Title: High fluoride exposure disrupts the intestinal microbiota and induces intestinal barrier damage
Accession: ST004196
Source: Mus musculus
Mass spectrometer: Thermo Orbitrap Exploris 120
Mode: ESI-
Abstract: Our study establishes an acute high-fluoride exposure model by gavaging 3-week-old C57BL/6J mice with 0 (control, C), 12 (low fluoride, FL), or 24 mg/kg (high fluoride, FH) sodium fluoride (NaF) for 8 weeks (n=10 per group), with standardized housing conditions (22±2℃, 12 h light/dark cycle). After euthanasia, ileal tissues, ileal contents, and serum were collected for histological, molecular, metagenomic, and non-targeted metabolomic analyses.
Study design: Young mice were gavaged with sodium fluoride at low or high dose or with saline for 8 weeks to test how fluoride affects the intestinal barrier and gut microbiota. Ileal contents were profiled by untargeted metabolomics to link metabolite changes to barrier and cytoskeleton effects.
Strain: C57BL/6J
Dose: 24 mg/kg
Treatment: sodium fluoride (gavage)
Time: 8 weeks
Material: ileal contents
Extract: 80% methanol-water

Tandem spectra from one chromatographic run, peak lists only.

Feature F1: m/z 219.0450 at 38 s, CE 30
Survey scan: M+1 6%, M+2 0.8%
59.014 [3] 69.965 [3] 74.025 [7] 118.050 [4] 124.089 [3] 125.005 [4] 126.136 [3] 131.046 [48] 175.072 [12] 181.071 [100] 219.045 [12]

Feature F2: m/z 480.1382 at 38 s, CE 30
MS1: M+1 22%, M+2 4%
124.007 [100]

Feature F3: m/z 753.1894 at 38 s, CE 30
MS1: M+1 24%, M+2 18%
79.957 [2] 124.007 [100]

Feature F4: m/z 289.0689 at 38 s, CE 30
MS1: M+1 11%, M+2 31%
124.007 [90] 126.003 [34] 245.089 [33] 253.093 [97] 255.762 [35] 267.162 [34] 289.068 [100]

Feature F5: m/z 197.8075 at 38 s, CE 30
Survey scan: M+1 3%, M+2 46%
124.007 [1] 160.842 [23] 162.839 [63] 197.807 [100]

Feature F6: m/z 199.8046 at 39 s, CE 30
74.007 [39] 74.991 [1] 80.965 [85] 112.937 [12] 120.012 [27] 136.007 [100] 138.953 [1] 162.839 [22] 164.836 [21] 199.805 [55]

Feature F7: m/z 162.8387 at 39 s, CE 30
59.014 [1] 101.024 [1] 103.003 [1] 162.839 [100]

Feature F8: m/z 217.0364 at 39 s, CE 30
71.014 [16] 89.024 [61] 96.009 [7] 181.071 [100]

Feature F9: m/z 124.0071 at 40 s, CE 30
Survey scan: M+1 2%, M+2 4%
79.957 [7] 124.007 [100]

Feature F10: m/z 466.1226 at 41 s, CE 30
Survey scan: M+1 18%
124.007 [100]

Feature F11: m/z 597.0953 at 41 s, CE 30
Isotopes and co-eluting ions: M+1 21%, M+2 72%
92.928 [100] 124.007 [4]

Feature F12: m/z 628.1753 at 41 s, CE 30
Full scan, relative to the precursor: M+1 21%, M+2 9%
79.957 [1] 124.007 [100]

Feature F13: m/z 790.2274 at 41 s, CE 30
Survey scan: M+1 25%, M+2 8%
124.007 [100] 166.018 [2]

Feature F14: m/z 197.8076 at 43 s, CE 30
160.842 [24] 162.839 [63] 197.807 [100]

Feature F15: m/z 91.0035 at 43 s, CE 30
44.998 [100]

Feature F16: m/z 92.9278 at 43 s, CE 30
44.998 [1] 92.928 [100]

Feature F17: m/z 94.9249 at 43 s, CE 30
94.925 [100] 94.981 [29] 95.014 [1] 95.025 [3]

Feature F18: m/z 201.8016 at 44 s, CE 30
74.007 [15] 75.011 [3] 76.003 [9] 80.965 [34] 81.964 [2] 82.961 [20] 87.045 [3] 112.937 [2] 114.933 [6] 120.012 [8] 121.015 [2] 122.008 [6] 127.870 [2] 136.007 [27] 137.011 [11] 138.002 [21] 142.014 [1] 144.030 [2] 164.836 [66] 166.833 [19] 184.072 [1] 201.802 [100]

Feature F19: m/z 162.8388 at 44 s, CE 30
59.014 [1] 73.029 [2] 94.925 [1] 101.024 [1] 105.019 [2] 119.035 [1] 145.050 [1] 162.839 [100]

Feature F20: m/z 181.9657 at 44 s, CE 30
59.014 [3] 71.014 [2] 73.029 [1] 89.024 [6] 101.024 [4] 119.035 [1] 124.007 [100] 138.067 [2] 163.061 [1] 181.966 [3]

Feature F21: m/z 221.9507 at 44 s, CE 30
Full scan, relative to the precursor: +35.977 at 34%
55.043 [1] 79.958 [2] 80.965 [3] 112.001 [4] 124.006 [1] 134.919 [100] 143.900 [1] 146.046 [2] 154.062 [1] 157.989 [14] 176.837 [7] 188.970 [1] 204.924 [2] 221.951 [48]

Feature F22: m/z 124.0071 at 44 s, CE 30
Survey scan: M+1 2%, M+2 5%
79.957 [6] 124.007 [100]

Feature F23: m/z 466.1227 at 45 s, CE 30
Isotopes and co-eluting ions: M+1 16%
79.958 [1] 124.007 [100]

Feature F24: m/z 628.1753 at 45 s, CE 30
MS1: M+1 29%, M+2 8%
79.957 [2] 124.007 [100]

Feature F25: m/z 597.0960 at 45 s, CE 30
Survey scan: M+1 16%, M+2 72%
92.928 [100] 124.007 [1]

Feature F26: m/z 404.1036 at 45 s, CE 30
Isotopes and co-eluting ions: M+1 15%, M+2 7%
61.988 [100]

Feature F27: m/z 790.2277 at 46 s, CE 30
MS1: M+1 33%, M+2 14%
124.007 [100]

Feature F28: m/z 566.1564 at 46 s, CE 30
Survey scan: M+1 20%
61.988 [100] 92.928 [1] 124.007 [1] 221.950 [2] 223.947 [2] 354.734 [1]

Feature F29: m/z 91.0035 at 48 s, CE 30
43.019 [4] 44.998 [100] 45.023 [2]

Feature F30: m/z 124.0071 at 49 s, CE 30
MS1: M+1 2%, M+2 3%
79.957 [7] 124.007 [100]
